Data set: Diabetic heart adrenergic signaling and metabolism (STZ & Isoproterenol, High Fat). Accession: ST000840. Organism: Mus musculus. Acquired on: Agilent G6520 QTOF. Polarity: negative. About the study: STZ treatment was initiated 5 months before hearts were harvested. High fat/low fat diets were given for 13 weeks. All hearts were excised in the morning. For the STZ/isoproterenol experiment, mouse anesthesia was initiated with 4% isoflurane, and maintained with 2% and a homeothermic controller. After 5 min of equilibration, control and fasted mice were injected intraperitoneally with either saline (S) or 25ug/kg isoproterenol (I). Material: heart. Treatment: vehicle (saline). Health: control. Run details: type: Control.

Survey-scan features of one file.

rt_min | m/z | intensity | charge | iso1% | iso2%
4.24 | 211.066 | 1.9e3 | - | - | -
4.24 | 661.369 | 1.4e3 | 1 | 57 | -
4.24 | 876.532 | 1.3e3 | - | - | -
4.24 | 897.601 | 1.2e3 | - | - | -
4.24 | 243.052 | 1.2e3 | - | - | -
4.24 | 711.915 | 8.1e2 | - | - | -
4.26 | 283.015 | 1.6e3 | - | - | -
4.26 | 291.178 | 1.0e3 | - | - | -
4.26 | 205.183 | 9.0e2 | - | - | -
4.28 | 176.030 | 1.6e3 | - | - | -
4.28 | 359.100 | 1.1e3 | - | - | -
4.28 | 924.461 | 8.3e2 | - | - | -
4.29 | 271.102 | 3.6e3 | - | - | -
4.29 | 118.068 | 3.2e3 | - | - | -
4.29 | 198.062 | 2.3e3 | - | - | -
4.29 | 588.442 | 2.2e3 | - | - | -
4.29 | 535.281 | 2.2e3 | - | - | -
4.29 | 383.262 | 1.9e3 | 1 | 36 | -
4.29 | 313.279 | 1.2e3 | - | - | -
4.29 | 120.029 | 1.1e3 | - | - | -
4.31 | 271.213 | 4.0e3 | 1 | 24 | -
4.31 | 346.229 | 1.7e3 | - | - | -
4.31 | 479.154 | 1.2e3 | - | - | -
4.31 | 333.200 | 9.1e2 | - | - | -
4.31 | 282.386 | 8.7e2 | - | - | -
4.31 | 341.092 | 8.0e2 | - | - | -
4.33 | 101.017 | 1.3e3 | - | - | -
4.34 | 211.068 | 2.1e3 | - | - | -
4.34 | 95.007 | 1.0e3 | - | - | -
4.34 | 154.937 | 1.0e3 | - | - | -
4.34 | 827.497 | 9.8e2 | - | - | -
4.34 | 900.484 | 8.3e2 | - | - | -
4.34 | 208.062 | 7.9e2 | - | - | -
4.36 | 255.120 | 3.3e3 | - | - | -
4.36 | 439.269 | 8.5e2 | - | - | -
4.38 | 285.084 | 2.7e3 | - | - | -
4.38 | 1037.035 | 1.9e3 | - | - | -
4.38 | 793.506 | 1.5e3 | 1 | 56 | -
4.38 | 600.209 | 1.4e3 | - | - | -
4.38 | 533.266 | 1.3e3 | - | - | -
4.39 | 321.225 | 3.9e3 | - | - | -
4.39 | 355.228 | 1.2e3 | - | - | -
4.39 | 1148.160 | 1.0e3 | 1 | 41 | -
4.39 | 897.596 | 9.8e2 | - | - | -
4.41 | 156.054 | 2.2e3 | - | - | -
4.41 | 235.155 | 1.4e3 | - | - | -
4.41 | 343.097 | 9.6e2 | - | - | -
4.41 | 609.347 | 9.3e2 | - | - | -
4.41 | 823.538 | 8.6e2 | - | - | -
4.41 | 373.187 | 8.6e2 | - | - | -
4.41 | 180.051 | 7.8e2 | - | - | -
4.42 | 294.200 | 2.6e3 | - | - | -
4.42 | 233.141 | 1.7e3 | 1 | 25 | -
4.42 | 531.251 | 1.6e3 | - | - | -
4.44 | 309.192 | 3.8e3 | - | - | -
4.44 | 366.091 | 3.6e3 | - | - | -
4.44 | 166.018 | 3.4e3 | - | - | -
4.44 | 109.022 | 1.5e3 | - | - | -
4.44 | 425.343 | 1.4e3 | - | - | -
4.44 | 407.138 | 1.4e3 | 1 | 31 | -
4.44 | 189.154 | 8.0e2 | - | - | -
4.46 | 959.586 | 1.2e3 | 1 | 73 | -
4.46 | 312.121 | 8.4e2 | - | - | -
4.47 | 359.205 | 2.5e3 | - | - | -
4.47 | 311.206 | 2.2e3 | - | - | -
4.47 | 313.222 | 9.2e2 | - | - | -
4.47 | 92.921 | 7.9e2 | - | - | -
4.49 | 599.208 | 2.5e3 | - | - | -
4.49 | 311.120 | 2.0e3 | - | - | -
4.49 | 318.199 | 1.8e3 | - | - | -
4.49 | 211.157 | 1.6e3 | - | - | -
4.49 | 778.485 | 1.2e3 | - | - | -
4.49 | 123.999 | 1.0e3 | - | - | -
4.49 | 938.960 | 8.2e2 | - | - | -
4.51 | 355.233 | 2.0e3 | - | - | -
4.51 | 172.948 | 1.1e3 | - | - | -
4.51 | 367.335 | 9.5e2 | - | - | -
4.52 | 299.186 | 2.7e3 | - | - | -
4.54 | 937.963 | 8.3e2 | - | - | -
4.56 | 751.499 | 9.2e2 | - | - | -
4.56 | 658.545 | 8.4e2 | - | - | -
4.57 | 299.240 | 4.3e3 | - | - | -
4.57 | 265.165 | 1.9e3 | - | - | -
4.57 | 409.286 | 1.7e3 | 1 | 40 | -
4.57 | 744.501 | 9.8e2 | - | - | -
4.57 | 215.156 | 8.7e2 | - | - | -
4.59 | 269.113 | 3.6e3 | - | - | -
4.59 | 922.599 | 2.1e3 | 1 | 39 | -
4.59 | 367.329 | 1.6e3 | - | - | -
4.59 | 343.090 | 8.8e2 | - | - | -
4.59 | 594.486 | 7.9e2 | - | - | -
4.61 | 771.486 | 4.0e3 | 1 | 52 | -
4.61 | 823.547 | 9.7e2 | - | - | -
4.61 | 810.479 | 9.3e2 | - | - | -
4.61 | 385.238 | 8.3e2 | - | - | -
4.61 | 680.582 | 8.3e2 | - | - | -
4.61 | 848.540 | 8.1e2 | - | - | -
4.62 | 355.236 | 1.9e3 | - | - | -
4.62 | 361.219 | 1.6e3 | - | - | -
4.62 | 212.060 | 1.2e3 | - | - | -
4.62 | 203.983 | 9.4e2 | - | - | -
4.64 | 921.597 | 3.4e3 | - | - | -
4.64 | 221.142 | 3.2e3 | - | - | -
4.64 | 407.144 | 1.2e3 | - | - | -
4.66 | 769.478 | 4.1e3 | 1 | 46 | -
4.67 | 242.171 | 2.8e3 | - | - | -
4.67 | 407.272 | 1.3e3 | - | - | -
4.67 | 375.197 | 8.3e2 | - | - | -
4.69 | 481.239 | 1.0e3 | - | - | -
4.69 | 805.527 | 1.0e3 | - | - | -
4.69 | 335.206 | 9.3e2 | - | - | -
4.71 | 407.137 | 1.4e3 | - | - | -
4.71 | 570.442 | 1.4e3 | 1 | 54 | -
4.71 | 170.000 | 1.2e3 | - | - | -
4.71 | 257.221 | 1.1e3 | - | - | -
4.71 | 937.974 | 9.6e2 | - | - | -
4.72 | 898.457 | 2.7e3 | - | - | -
4.74 | 1159.951 | 1.0e3 | - | - | -
4.77 | 165.064 | 4.1e3 | - | - | -
4.77 | 341.060 | 2.9e3 | - | - | -
4.77 | 288.068 | 2.1e3 | - | - | -
4.77 | 153.011 | 1.9e3 | - | - | -
4.77 | 941.560 | 1.2e3 | - | - | -
4.77 | 341.313 | 8.6e2 | - | - | -
4.77 | 869.519 | 8.5e2 | - | - | -
4.79 | 385.242 | 1.4e3 | - | - | -
4.79 | 479.157 | 9.3e2 | - | - | -
4.79 | 189.013 | 8.1e2 | - | - | -
4.79 | 164.176 | 8.0e2 | - | - | -
4.81 | 147.035 | 3.3e3 | - | - | -
4.81 | 269.117 | 2.0e3 | - | - | -
4.81 | 204.074 | 1.6e3 | - | - | -
4.81 | 365.222 | 1.3e3 | - | - | -
4.81 | 822.547 | 1.3e3 | - | - | -
4.81 | 604.546 | 8.6e2 | - | - | -
4.82 | 131.056 | 3.5e3 | - | - | -
4.82 | 341.143 | 1.3e3 | - | - | -
4.82 | 439.361 | 8.6e2 | - | - | -
4.84 | 940.560 | 2.0e3 | - | - | -
4.84 | 337.222 | 1.3e3 | - | - | -
4.86 | 340.313 | 4.0e3 | - | - | -
4.86 | 190.006 | 3.7e3 | - | - | -
4.86 | 195.127 | 1.9e3 | - | - | -
4.87 | 1088.634 | 1.0e3 | - | - | -
4.89 | 269.222 | 1.5e3 | - | - | -
4.89 | 534.466 | 1.2e3 | - | - | -
4.89 | 753.479 | 9.9e2 | - | - | -
4.89 | 133.007 | 8.4e2 | - | - | -
4.91 | 900.459 | 2.0e3 | - | - | -
4.91 | 201.139 | 9.2e2 | - | - | -
4.92 | 941.562 | 1.3e3 | 1 | 39 | -
4.92 | 98.000 | 1.2e3 | - | - | -
4.92 | 806.509 | 8.7e2 | - | - | -
4.94 | 245.966 | 8.5e2 | - | - | -
4.96 | 310.268 | 1.8e3 | - | - | -
4.96 | 899.461 | 1.4e3 | - | - | -
4.96 | 220.134 | 1.1e3 | - | - | -
4.96 | 381.102 | 9.5e2 | - | - | -
4.97 | 185.143 | 3.6e3 | - | - | -
4.97 | 147.986 | 9.6e2 | - | - | -
4.97 | 221.058 | 9.2e2 | - | - | -
4.97 | 225.170 | 8.4e2 | - | - | -
4.99 | 341.066 | 2.4e3 | - | - | -
4.99 | 241.079 | 1.4e3 | - | - | -
4.99 | 365.214 | 1.4e3 | - | - | -
4.99 | 996.551 | 8.9e2 | - | - | -
4.99 | 272.218 | 8.7e2 | - | - | -
4.99 | 305.072 | 8.1e2 | - | - | -
5.01 | 436.145 | 2.7e3 | - | - | -
5.01 | 168.997 | 2.1e3 | - | - | -
5.01 | 236.093 | 2.0e3 | - | - | -
5.01 | 269.118 | 1.3e3 | - | - | -
5.02 | 299.072 | 4.2e3 | 1 | 16 | -
5.02 | 228.068 | 3.3e3 | - | - | -
5.02 | 212.056 | 1.6e3 | - | - | -
5.02 | 267.151 | 1.2e3 | - | - | -
5.02 | 474.170 | 1.1e3 | - | - | -
5.02 | 442.116 | 1.0e3 | - | - | -
5.04 | 267.215 | 9.3e2 | - | - | -
5.06 | 271.213 | 3.8e3 | - | - | -
5.06 | 761.529 | 1.1e3 | 1 | 67 | -
5.06 | 193.111 | 8.4e2 | - | - | -
5.07 | 282.070 | 4.2e3 | - | - | -
5.07 | 473.162 | 2.3e3 | - | - | -
5.07 | 89.036 | 2.2e3 | - | - | -
5.07 | 337.222 | 1.5e3 | - | - | -
5.07 | 1033.602 | 8.8e2 | 1 | 66 | -
5.09 | 993.547 | 2.8e3 | - | - | -
5.09 | 126.011 | 9.3e2 | - | - | -
5.10 | 1088.638 | 1.3e3 | 1 | 70 | -
5.10 | 221.055 | 1.1e3 | - | - | -
5.10 | 239.149 | 8.3e2 | - | - | -
5.12 | 145.991 | 2.5e3 | - | - | -
5.12 | 254.207 | 1.3e3 | - | - | -
5.12 | 264.044 | 1.3e3 | - | - | -
5.15 | 379.339 | 1.1e3 | 1 | 30 | -
5.15 | 810.477 | 9.4e2 | - | - | -
5.15 | 845.505 | 8.8e2 | - | - | -
5.15 | 795.484 | 8.3e2 | - | - | -
5.17 | 793.511 | 2.7e3 | - | - | -
5.17 | 837.517 | 2.0e3 | - | - | -
5.17 | 1051.027 | 1.5e3 | - | - | -
5.17 | 995.548 | 1.5e3 | - | - | -
5.17 | 312.210 | 1.3e3 | - | - | -
5.17 | 739.515 | 8.3e2 | - | - | -
5.19 | 769.504 | 1.3e3 | - | - | -
5.19 | 958.204 | 9.0e2 | - | - | -
5.20 | 901.462 | 1.1e3 | - | - | -
5.20 | 309.190 | 9.7e2 | - | - | -
5.22 | 97.021 | 1.4e3 | - | - | -
5.22 | 380.077 | 7.9e2 | - | - | -
5.24 | 751.429 | 1.6e3 | - | - | -
5.24 | 794.498 | 1.2e3 | - | - | -
5.24 | 917.634 | 1.1e3 | 1 | 62 | -
5.25 | 285.086 | 3.2e3 | - | - | -
5.25 | 994.549 | 1.7e3 | - | - | -
5.25 | 241.201 | 1.5e3 | - | - | -
5.25 | 310.111 | 1.2e3 | - | - | -
5.25 | 642.533 | 1.2e3 | - | - | -
5.25 | 150.032 | 1.1e3 | - | - | -
5.25 | 437.151 | 8.1e2 | - | - | -
5.27 | 271.090 | 1.3e3 | - | - | -
5.27 | 311.272 | 9.5e2 | - | - | -
5.27 | 149.037 | 8.6e2 | - | - | -
5.29 | 938.601 | 2.6e3 | 1 | 24 | -
5.30 | 832.596 | 1.1e3 | - | - | -
5.30 | 180.048 | 9.4e2 | - | - | -
5.32 | 836.513 | 3.7e3 | - | - | -
5.32 | 301.078 | 9.5e2 | - | - | -
5.32 | 359.110 | 8.2e2 | - | - | -
5.34 | 961.605 | 3.7e3 | - | - | -
5.34 | 847.588 | 1.0e3 | - | - | -
5.34 | 354.327 | 9.4e2 | - | - | -
5.34 | 834.500 | 9.2e2 | - | - | -
5.34 | 963.609 | 8.8e2 | - | - | -
5.34 | 824.534 | 8.6e2 | - | - | -
5.35 | 791.512 | 4.2e3 | - | - | -
5.35 | 779.487 | 2.4e3 | - | - | -
5.35 | 287.147 | 8.0e2 | - | - | -
5.35 | 752.522 | 7.9e2 | - | - | -
5.37 | 212.054 | 1.7e3 | - | - | -
5.37 | 169.112 | 1.4e3 | - | - | -
5.39 | 760.463 | 2.7e3 | - | - | -
5.39 | 803.495 | 2.5e3 | - | - | -
5.39 | 751.488 | 1.7e3 | - | - | -
5.39 | 761.515 | 1.4e3 | - | - | -
5.39 | 342.114 | 7.9e2 | - | - | -
5.40 | 962.608 | 2.2e3 | - | - | -
5.40 | 720.444 | 9.6e2 | - | - | -
5.42 | 496.139 | 1.2e3 | - | - | -
5.42 | 309.187 | 1.1e3 | - | - | -
5.44 | 306.035 | 9.1e2 | - | - | -
5.45 | 573.148 | 1.1e3 | - | - | -
5.45 | 680.589 | 8.1e2 | - | - | -
5.47 | 806.519 | 1.3e3 | - | - | -
5.47 | 271.096 | 1.1e3 | - | - | -
5.49 | 737.507 | 1.2e3 | - | - | -
5.49 | 901.471 | 8.3e2 | - | - | -
5.49 | 963.618 | 8.3e2 | - | - | -
5.50 | 108.013 | 2.8e3 | - | - | -
5.50 | 1108.575 | 1.4e3 | - | - | -
5.50 | 301.204 | 1.3e3 | - | - | -
5.50 | 465.139 | 1.2e3 | - | - | -
5.50 | 211.120 | 1.1e3 | - | - | -
5.52 | 130.156 | 9.1e2 | - | - | -
5.52 | 762.515 | 8.5e2 | - | - | -
5.52 | 921.603 | 8.2e2 | - | - | -
5.54 | 304.038 | 2.4e3 | - | - | -
5.54 | 268.207 | 9.4e2 | - | - | -
5.54 | 1001.605 | 7.8e2 | - | - | -
5.55 | 478.063 | 1.4e3 | - | - | -
5.55 | 309.194 | 1.1e3 | - | - | -
5.55 | 337.293 | 9.5e2 | - | - | -
5.55 | 170.002 | 8.0e2 | - | - | -
5.57 | 1130.558 | 1.3e3 | 1 | 64 | -
5.57 | 436.141 | 1.2e3 | - | - | -
5.57 | 1109.577 | 8.3e2 | 1 | 104 | 57
5.59 | 212.058 | 1.2e3 | - | - | -
5.59 | 328.018 | 9.9e2 | - | - | -
5.60 | 313.223 | 2.5e3 | - | - | -
5.60 | 609.165 | 1.8e3 | - | - | -
5.60 | 120.030 | 1.1e3 | - | - | -
5.60 | 203.984 | 8.4e2 | - | - | -
5.62 | 501.222 | 1.3e3 | - | - | -
5.62 | 177.031 | 1.3e3 | - | - | -
5.64 | 911.591 | 4.1e3 | 1 | 55 | -
5.64 | 341.081 | 1.5e3 | - | - | -
5.65 | 753.483 | 1.3e3 | - | - | -
5.65 | 168.007 | 1.1e3 | - | - | -
5.67 | 557.113 | 3.6e3 | 1 | 32 | -
5.67 | 892.550 | 2.7e3 | - | - | -
5.67 | 919.595 | 2.0e3 | 1 | 64 | -
5.67 | 543.118 | 1.8e3 | - | - | -
5.67 | 1098.617 | 8.6e2 | - | - | -
5.67 | 359.099 | 7.9e2 | - | - | -
5.69 | 292.155 | 2.1e3 | - | - | -
5.69 | 718.214 | 1.5e3 | - | - | -
5.69 | 271.085 | 1.3e3 | - | - | -
5.69 | 145.998 | 1.1e3 | - | - | -
5.70 | 173.107 | 2.7e3 | - | - | -
5.70 | 795.494 | 1.1e3 | - | - | -
5.70 | 937.971 | 9.1e2 | - | - | -
5.72 | 913.596 | 9.9e2 | - | - | -
5.72 | 615.070 | 9.2e2 | - | - | -
5.73 | 581.206 | 1.4e3 | - | - | -
5.73 | 1075.611 | 9.4e2 | - | - | -
5.73 | 442.115 | 8.7e2 | - | - | -
5.75 | 719.441 | 2.1e3 | - | - | -
5.75 | 769.484 | 1.6e3 | - | - | -
5.75 | 696.230 | 1.3e3 | 1 | 51 | -
5.75 | 403.337 | 1.1e3 | - | - | -
5.75 | 155.099 | 8.8e2 | - | - | -
5.77 | 327.013 | 3.7e3 | - | - | -
5.77 | 208.059 | 8.5e2 | - | - | -
5.78 | 326.018 | 1.5e3 | - | - | -
5.78 | 254.062 | 1.2e3 | - | - | -
5.78 | 1056.601 | 1.0e3 | - | - | -
5.78 | 269.231 | 8.5e2 | - | - | -
5.80 | 466.134 | 1.9e3 | - | - | -
5.80 | 751.495 | 1.8e3 | - | - | -
5.80 | 254.205 | 8.6e2 | - | - | -
5.82 | 239.064 | 2.5e3 | - | - | -
5.82 | 754.479 | 1.4e3 | - | - | -
5.82 | 340.990 | 1.4e3 | - | - | -
5.82 | 761.468 | 1.2e3 | - | - | -
5.82 | 442.108 | 9.9e2 | - | - | -
5.82 | 502.090 | 9.1e2 | - | - | -
5.82 | 657.555 | 7.8e2 | - | - | -
5.83 | 222.078 | 2.0e3 | - | - | -
5.83 | 857.332 | 1.2e3 | 1 | 46 | -
5.83 | 487.120 | 1.0e3 | - | - | -
5.85 | 1048.599 | 2.2e3 | 1 | 62 | 27
5.85 | 465.136 | 2.1e3 | - | - | -
5.85 | 488.115 | 1.7e3 | - | - | -
5.85 | 157.004 | 1.1e3 | - | - | -
5.85 | 649.211 | 8.2e2 | - | - | -
5.85 | 666.573 | 7.9e2 | - | - | -
5.87 | 180.049 | 1.3e3 | - | - | -
5.87 | 349.097 | 7.8e2 | - | - | -
5.88 | 393.355 | 1.5e3 | - | - | -
5.88 | 407.137 | 1.5e3 | - | - | -
5.88 | 488.227 | 1.5e3 | - | - | -
5.88 | 341.089 | 1.4e3 | - | - | -
5.88 | 893.553 | 1.3e3 | - | - | -
5.88 | 558.442 | 8.0e2 | - | - | -
5.90 | 753.476 | 3.1e3 | - | - | -
5.90 | 161.035 | 1.4e3 | - | - | -
5.90 | 135.126 | 9.4e2 | - | - | -
5.90 | 737.496 | 8.0e2 | - | - | -
5.92 | 647.217 | 1.7e3 | 1 | 36 | -
5.92 | 625.236 | 1.4e3 | - | - | -
5.92 | 271.089 | 1.3e3 | - | - | -
5.92 | 121.022 | 8.3e2 | - | - | -
5.95 | 289.041 | 3.3e3 | - | - | -
5.95 | 825.510 | 3.0e3 | - | - | -
5.95 | 222.083 | 1.4e3 | - | - | -
5.97 | 888.581 | 8.8e2 | - | - | -
5.98 | 781.520 | 1.1e3 | 1 | 49 | -
6.00 | 721.452 | 1.8e3 | - | - | -
6.00 | 147.075 | 1.8e3 | - | - | -
6.00 | 695.439 | 1.0e3 | - | - | -
6.00 | 391.270 | 1.0e3 | - | - | -
6.00 | 173.103 | 8.1e2 | - | - | -
6.02 | 101.017 | 1.9e3 | - | - | -
6.02 | 620.572 | 1.1e3 | - | - | -
6.02 | 359.103 | 8.2e2 | - | - | -
6.03 | 780.514 | 2.4e3 | - | - | -
6.03 | 538.168 | 1.7e3 | - | - | -
6.03 | 806.526 | 1.4e3 | - | - | -
6.03 | 839.529 | 1.1e3 | - | - | -
6.03 | 243.181 | 8.7e2 | - | - | -
6.05 | 239.063 | 2.4e3 | - | - | -
6.05 | 311.208 | 1.1e3 | - | - | -
6.05 | 1024.598 | 8.4e2 | - | - | -
6.05 | 761.539 | 7.9e2 | - | - | -
6.07 | 198.060 | 2.3e3 | - | - | -
6.07 | 722.457 | 1.3e3 | - | - | -
6.08 | 465.135 | 1.3e3 | - | - | -
6.08 | 217.017 | 9.0e2 | - | - | -
6.10 | 812.501 | 2.2e3 | 1 | 68 | -
6.10 | 271.088 | 1.2e3 | - | - | -
6.12 | 155.097 | 1.7e3 | - | - | -
6.12 | 311.205 | 1.1e3 | - | - | -
6.13 | 160.088 | 1.7e3 | - | - | -
6.13 | 221.060 | 1.4e3 | - | - | -
6.15 | 869.545 | 3.5e3 | - | - | -
6.15 | 882.516 | 1.2e3 | - | - | -
6.15 | 262.114 | 9.5e2 | - | - | -
6.17 | 243.032 | 1.2e3 | - | - | -
6.17 | 222.091 | 9.6e2 | - | - | -
6.17 | 145.989 | 9.0e2 | - | - | -
6.17 | 171.125 | 8.4e2 | - | - | -
6.17 | 640.521 | 8.3e2 | - | - | -
6.17 | 1009.968 | 8.0e2 | - | - | -
6.18 | 874.557 | 1.4e3 | - | - | -
6.18 | 380.069 | 9.7e2 | - | - | -
6.18 | 381.081 | 8.9e2 | - | - | -
6.18 | 700.497 | 8.8e2 | - | - | -
6.20 | 887.590 | 1.8e3 | 1 | 64 | -
6.20 | 700.505 | 7.9e2 | - | - | -
